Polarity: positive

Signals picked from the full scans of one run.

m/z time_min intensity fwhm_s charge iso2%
112.521 12.27 3.0e1 5 - -
144.978 12.27 1.5e1 3 - -
125.972 12.27 1.2e1 8 - -
101.012 12.27 7.1e0 6 - -
117.965 12.28 1.0e1 11 - -
111.523 12.29 3.4e1 11 - -
165.989 12.29 1.8e1 10 - -
140.966 12.29 1.3e1 4 - -
143.000 12.31 1.1e1 6 - -
380.360 12.33 8.1e0 5 - -
147.967 12.33 6.1e0 5 - -
102.096 12.34 1.4e1 3 - -
154.967 12.34 1.2e1 5 - -
493.316 12.34 6.1e0 5 - -
256.913 12.35 8.1e0 6 - -
110.520 12.35 4.1e0 8 - -
101.075 12.35 1.3e1 16 - -
143.965 12.36 3.7e1 4 - -
223.997 12.36 1.9e1 15 - -
114.017 12.36 9.7e0 6 - -
242.888 12.36 4.1e0 2 - -
112.524 12.37 2.9e1 6 - -
241.891 12.37 1.8e1 7 - -
125.973 12.37 1.1e1 3 - -
158.003 12.37 1.1e1 6 - -
109.520 12.37 4.1e0 5 - -
140.962 12.38 1.0e1 3 - -
144.993 12.38 6.2e0 6 - -
433.261 12.38 5.1e0 3 - -
158.968 12.39 3.2e1 17 - -
101.073 12.39 9.1e0 5 - -
102.092 12.40 8.7e0 4 - -
139.026 12.40 5.1e0 5 - -
110.022 12.41 3.7e1 32 - -
115.970 12.41 2.5e1 4 - -
144.986 12.41 7.1e0 4 - -
149.030 12.41 6.1e0 3 - -
163.992 12.41 5.1e0 4 - -
184.989 12.43 3.7e1 12 - -
102.013 12.43 5.1e0 8 - -
165.992 12.44 1.9e1 4 - -
241.896 12.45 2.5e1 7 - -
243.890 12.45 2.1e1 6 - -
124.967 12.45 6.1e0 5 - -
109.521 12.46 6.1e0 4 - -
149.951 12.46 6.1e0 3 - -
147.970 12.46 4.1e0 4 - -
182.977 12.46 3.9e1 4 - -
140.996 12.46 2.4e1 4 - -
101.511 12.47 1.0e1 16 - -
112.963 12.47 7.1e0 2 - -
275.900 12.48 4.1e0 3 - -
201.015 12.49 9.1e0 4 - -
276.070 12.49 7.7e0 5 - -
143.966 12.50 3.8e1 11 - -
113.972 12.50 3.7e1 5 - -
600.482 12.50 7.1e0 5 - -
128.955 12.51 1.6e1 5 - -
112.967 12.51 1.0e1 4 - -
301.139 12.51 6.1e0 5 - -
102.042 12.51 4.8e0 4 - -
158.970 12.52 2.2e1 5 - -
158.008 12.53 9.1e0 5 - -
154.992 12.54 2.6e1 3 - -
125.971 12.54 1.6e1 6 - -
513.429 12.55 6.1e0 4 - -
109.023 12.55 5.1e0 4 - -
102.131 12.56 1.0e1 4 - -
205.092 12.56 6.1e0 3 - -
101.971 12.56 5.1e0 2 - -
110.524 12.56 5.1e0 4 - -
927.236 12.56 4.1e0 3 - -
115.970 12.57 2.8e1 6 - -
145.961 12.57 2.0e1 5 - -
213.893 12.57 4.1e0 7 - -
524.365 12.57 4.1e0 7 - -
113.019 12.57 3.0e1 17 - -
130.015 12.57 6.1e0 5 - -
113.516 12.57 5.1e0 4 - -
184.994 12.58 4.4e1 13 - -
195.992 12.58 5.1e0 6 - -
149.031 12.59 2.4e1 11 - -
165.990 12.59 2.2e1 6 - -
556.458 12.59 8.1e0 3 - -
102.137 12.60 6.1e0 8 - -
149.954 12.60 5.7e0 4 - -
103.957 12.60 5.1e0 4 - -
141.000 12.62 2.8e1 12 - -
340.367 12.62 1.3e1 3 - -
223.999 12.63 1.9e1 5 - -
128.959 12.63 1.6e1 6 - -
512.436 12.63 1.1e1 4 - -
179.001 12.63 1.1e1 6 - -
102.509 12.64 6.1e0 8 - -
145.964 12.65 2.4e1 6 - -
102.100 12.65 1.1e1 3 - -
101.016 12.65 7.1e0 5 - -
187.984 12.65 6.1e0 5 - -
155.978 12.65 5.6e0 5 - -
101.075 12.66 1.6e1 11 - -
101.969 12.66 6.2e0 3 - -
101.511 12.67 1.2e1 6 - -
313.923 12.68 1.3e1 4 - -
149.029 12.68 2.6e1 7 - -
107.085 12.68 4.1e0 5 - -
337.288 12.69 4.2e1 7 - -
158.971 12.69 2.2e1 7 - -
286.917 12.69 5.1e0 4 - -
115.969 12.70 2.9e1 7 - -
113.020 12.70 2.2e1 11 - -
154.966 12.70 8.9e0 3 - -
158.006 12.70 7.1e0 3 - -
562.218 12.70 4.1e0 4 - -
102.142 12.71 4.1e0 4 - -
223.996 12.72 2.4e1 6 - -
243.896 12.72 2.3e1 6 - -
101.011 12.72 9.9e0 7 - -
517.391 12.72 7.1e0 4 - -
340.378 12.72 6.1e0 4 - -
137.969 12.73 1.2e1 7 - -
224.001 12.73 1.9e1 4 - -
111.119 12.73 4.1e0 4 - -
165.990 12.74 2.0e1 5 - -
140.968 12.75 1.4e1 5 - -
149.963 12.75 6.1e0 4 - -
102.035 12.75 6.1e0 7 - -
144.988 12.76 1.4e1 3 - -
512.427 12.76 1.1e1 4 - -
256.930 12.76 1.0e1 5 - -
115.969 12.77 2.8e1 4 - -
179.999 12.77 3.6e0 5 - -
112.522 12.78 2.7e1 27 - -
156.995 12.78 1.1e1 5 - -
116.978 12.78 5.1e0 8 - -
149.994 12.78 5.1e0 4 - -
364.332 12.78 4.1e0 6 - -
314.917 12.78 4.1e0 4 - -
337.282 12.79 3.6e1 6 1 -
102.100 12.79 8.1e0 3 - -
186.981 12.79 3.6e1 11 - -
145.958 12.79 2.1e1 6 - -
113.972 12.80 3.4e1 11 - -
407.346 12.80 1.3e1 3 - -
241.898 12.81 2.1e1 5 - -
125.970 12.81 1.4e1 12 - -
424.360 12.82 7.1e0 6 - -
102.136 12.82 5.1e0 5 - -
160.989 12.82 4.1e0 7 - -
110.023 12.83 3.7e1 38 - -
408.376 12.83 9.1e0 3 - -
156.990 12.83 8.1e0 3 - -
111.775 12.83 4.1e0 4 - -
340.375 12.84 9.5e0 5 - -
429.336 12.84 2.3e1 4 - -
110.954 12.85 4.1e0 4 - -
117.963 12.86 1.2e1 5 - -
101.017 12.86 8.8e0 12 - -
124.962 12.86 6.1e0 4 - -
101.972 12.86 6.1e0 8 - -
169.990 12.86 5.1e0 3 - -
137.975 12.87 1.3e1 3 - -
140.955 12.87 1.2e1 7 - -
394.365 12.87 1.0e1 5 - -
337.285 12.88 3.0e1 6 - -
158.969 12.88 1.3e1 4 - -
201.019 12.88 1.0e1 9 - -
110.980 12.89 4.1e0 4 - -
363.326 12.90 1.4e1 5 - -
108.969 12.90 8.1e0 6 - -
452.391 12.90 5.1e0 4 - -
103.968 12.90 3.5e0 6 - -
282.911 12.90 7.1e0 5 - -
429.330 12.91 1.6e1 10 - -
102.094 12.91 8.8e0 3 - -
102.135 12.92 7.6e0 4 - -
639.186 12.92 5.1e0 4 - -
130.017 12.92 5.1e0 4 - -
128.961 12.93 1.3e1 6 - -
125.972 12.94 1.0e1 5 - -
101.012 12.95 9.1e0 4 - -
424.380 12.95 8.0e0 3 - -
154.972 12.95 1.8e1 8 - -
161.976 12.95 4.1e0 7 - -
258.911 12.96 1.0e1 5 - -
163.996 12.96 7.1e0 3 - -
391.299 12.96 6.1e0 6 - -
158.974 12.97 1.9e1 3 - -
115.970 12.99 2.9e1 13 - -
179.000 12.99 9.1e0 4 - -
151.983 12.99 7.5e0 4 - -
100.956 12.99 5.7e0 6 - -
131.535 12.99 4.1e0 6 - -
117.965 13.00 1.3e1 7 - -
101.509 13.00 8.1e0 5 - -
165.990 13.01 1.6e1 6 - -
102.512 13.01 8.1e0 4 - -
112.967 13.01 7.7e0 4 - -
114.024 13.01 7.5e0 5 - -
102.131 13.01 7.1e0 3 - -
113.521 13.01 4.1e0 3 - -
113.020 13.01 2.8e1 33 - -
158.005 13.01 8.1e0 5 - -
142.960 13.01 7.1e0 4 - -
109.034 13.01 4.1e0 5 - -
186.988 13.02 3.0e1 13 - -
223.996 13.02 2.8e1 9 - -
101.073 13.02 1.6e1 7 - -
337.277 13.03 2.9e1 6 - -
126.966 13.03 6.1e0 5 - -
165.994 13.04 1.9e1 11 - -
124.967 13.04 6.1e0 4 - -
114.019 13.05 1.1e1 6 - -
149.964 13.05 6.1e0 5 - -
101.013 13.06 1.2e1 6 - -
100.964 13.06 7.1e0 3 - -
284.923 13.06 1.6e1 6 - -
101.512 13.06 1.2e1 3 - -
149.028 13.06 9.1e0 12 - -
295.901 13.06 6.1e0 6 - -
102.128 13.06 5.1e0 4 - -
112.969 13.08 9.1e0 2 - -
145.965 13.09 2.3e1 8 - -
125.971 13.09 1.3e1 6 - -
282.919 13.09 6.1e0 6 - -
274.908 13.09 5.1e0 5 - -
141.000 13.11 3.5e1 15 - -
149.035 13.12 1.1e1 4 - -
141.003 13.12 3.7e1 5 - -
113.969 13.12 2.9e1 22 - -
137.976 13.12 1.5e1 9 - -
144.990 13.13 1.1e1 7 - -
163.991 13.13 6.0e0 4 - -
108.025 13.13 5.1e0 4 - -
138.978 13.14 1.1e1 6 - -
244.894 13.14 7.1e0 3 - -
102.511 13.14 3.0e0 4 - -
112.521 13.15 2.9e1 14 - -
241.893 13.16 2.2e1 12 - -
157.000 13.16 1.1e1 4 - -
195.994 13.16 6.6e0 3 - -
128.952 13.16 6.1e0 8 - -
278.901 13.16 3.0e0 7 - -
158.966 13.17 1.7e1 4 - -
341.276 13.17 4.1e0 3 - -
115.970 13.17 3.2e1 14 - -
178.997 13.18 1.1e1 6 - -
243.892 13.19 2.8e1 10 - -
111.973 13.19 4.1e0 4 - -
144.987 13.20 1.5e1 5 - -
190.972 13.20 4.1e0 5 - -
186.987 13.21 3.5e1 7 - -
112.966 13.21 9.1e0 4 - -
108.526 13.21 4.1e0 6 - -
241.898 13.22 2.6e1 7 - -
102.100 13.23 9.1e0 4 - -
102.137 13.23 7.6e0 6 - -
110.528 13.23 5.1e0 3 - -
125.971 13.23 9.1e0 2 - -
273.183 13.24 4.7e0 5 - -
153.961 13.25 1.0e1 6 - -
487.342 13.25 8.1e0 6 - -
243.896 13.26 3.2e1 10 - -
101.073 13.26 1.4e1 3 - -
101.515 13.26 1.2e1 4 - -
124.963 13.26 9.1e0 4 - -
100.013 13.27 1.8e1 6 - -
465.267 13.28 3.6e1 5 - -
115.965 13.28 2.9e1 4 - -
165.996 13.28 2.2e1 5 - -
100.963 13.28 1.1e1 3 - -
131.537 13.28 4.1e0 6 - -
141.966 13.29 4.2e1 5 - -
447.258 13.29 2.7e1 3 - -
143.002 13.29 1.3e1 6 - -
541.203 13.29 1.3e1 6 - -
196.005 13.29 7.1e0 7 - -
110.530 13.29 5.1e0 3 - -
273.175 13.29 3.0e0 5 - -
141.002 13.30 3.4e1 3 - -
245.887 13.30 1.8e1 5 - -
244.888 13.30 9.1e0 4 - -
130.975 13.30 7.1e0 3 - -
715.179 13.30 4.1e0 5 - -
182.198 13.30 4.1e0 4 - -
145.962 13.31 2.1e1 5 - -
117.967 13.31 1.7e1 6 - -
149.031 13.31 9.3e0 6 - -
337.283 13.32 1.8e1 7 - -
290.612 13.32 1.1e1 8 - -
161.980 13.32 5.4e0 4 - -
125.970 13.33 1.0e1 6 - -
140.952 13.33 8.7e0 3 - -
102.099 13.33 7.1e0 5 - -
465.275 13.34 3.6e1 6 - -
240.888 13.34 5.1e0 6 - -
178.997 13.35 1.0e1 3 - -
117.963 13.35 9.1e0 3 - -
103.963 13.35 6.1e0 4 - -
112.968 13.35 5.1e0 3 - -
223.998 13.36 2.6e1 10 - -
224.982 13.36 4.1e0 6 - -
182.968 13.37 4.1e1 4 - -
537.205 13.37 1.0e1 4 - -
110.958 13.37 3.3e0 6 - -
312.272 13.38 2.7e1 5 - -
101.511 13.38 1.1e1 11 - -
102.133 13.38 9.4e0 7 - -
108.030 13.39 7.1e0 8 - -
215.895 13.39 7.1e0 6 - -
103.958 13.39 4.1e0 4 - -
141.962 13.39 4.2e1 4 - -
110.523 13.39 5.1e0 4 - -
167.005 13.40 5.1e0 4 - -
115.972 13.41 3.4e1 7 - -
153.965 13.41 9.1e0 5 - -
271.102 13.41 6.1e0 7 - -
289.902 13.41 4.1e0 4 - -
156.996 13.42 1.4e1 4 - -
312.277 13.44 2.2e1 5 - -
466.283 13.44 1.4e1 5 - -
117.967 13.45 1.2e1 4 - -
337.286 13.45 1.8e1 7 - -
113.971 13.45 1.8e1 3 - -
149.029 13.45 6.3e0 4 - -
243.894 13.46 3.6e1 9 - -
536.509 13.46 5.1e0 4 - -
100.015 13.47 2.3e1 7 - -
158.966 13.47 1.6e1 6 - -
114.021 13.47 1.0e1 8 - -
102.513 13.47 6.5e0 5 - -
108.967 13.47 6.1e0 4 - -
408.379 13.47 5.1e0 7 - -
201.014 13.49 9.1e0 4 - -
531.386 13.49 6.1e0 4 - -
130.976 13.49 5.1e0 6 - -
167.994 13.50 5.1e0 4 - -
140.962 13.50 1.6e1 4 - -
125.972 13.50 1.1e1 4 - -
141.995 13.51 2.8e1 5 - -
144.986 13.51 1.4e1 9 - -
377.342 13.51 5.1e0 4 - -
592.602 13.51 4.1e0 4 - -
145.960 13.52 2.6e1 4 - -
539.200 13.52 2.5e1 15 - -
138.978 13.53 1.1e1 4 - -
156.993 13.54 1.1e1 6 - -
483.283 13.55 1.2e1 4 - -
473.260 13.55 8.1e0 5 - -
284.918 13.55 1.3e1 4 - -
531.397 13.55 4.1e0 3 - -
110.021 13.56 2.6e1 12 - -
117.963 13.56 1.1e1 8 - -
137.972 13.56 1.0e1 4 - -
256.920 13.57 1.3e1 4 - -
127.978 13.57 4.1e0 3 - -
165.990 13.58 1.5e1 4 - -
505.264 13.58 1.1e1 7 - -
272.885 13.58 4.1e0 6 - -
115.971 13.59 3.5e1 39 - -
242.904 13.59 8.1e0 6 - -
300.989 13.59 5.1e0 4 - -
702.533 13.59 3.6e0 4 - -
790.593 13.60 6.1e0 6 - -
243.893 13.61 3.9e1 6 - -
101.075 13.61 1.9e1 5 - -
225.001 13.61 7.1e0 3 - -
102.094 13.61 6.1e0 5 - -
153.966 13.62 1.3e1 3 - -
425.247 13.62 4.1e0 6 - -
128.957 13.63 6.1e0 4 - -
113.518 13.64 5.1e0 6 - -
614.507 13.64 5.1e0 5 - -
160.982 13.64 5.1e0 6 - -
126.969 13.64 3.4e0 4 - -
102.099 13.65 1.1e1 3 - -
186.987 13.66 3.7e1 9 - -
141.004 13.66 3.6e1 16 - -
145.960 13.66 2.2e1 9 - -
156.998 13.66 1.0e1 6 - -
537.206 13.66 5.1e0 7 - -
110.025 13.66 2.5e1 2 - -
113.967 13.66 1.8e1 3 - -
124.961 13.66 6.1e0 4 - -
112.522 13.67 3.6e1 32 - -
101.509 13.67 1.0e1 5 - -
130.970 13.67 7.1e0 5 - -
282.931 13.67 4.2e0 5 - -
182.973 13.68 4.2e1 3 - -
539.211 13.68 2.0e1 3 - -
465.273 13.68 1.9e1 6 - -
834.630 13.69 5.1e0 6 - -
141.962 13.70 3.6e1 4 - -
109.521 13.70 5.1e0 4 - -
100.962 13.71 7.1e0 2 - -
101.072 13.72 1.5e1 4 - -
101.013 13.72 1.3e1 6 - -
112.970 13.72 9.1e0 4 - -
145.966 13.72 2.8e1 8 - -
153.964 13.72 9.1e0 5 - -
100.017 13.73 2.5e1 11 - -
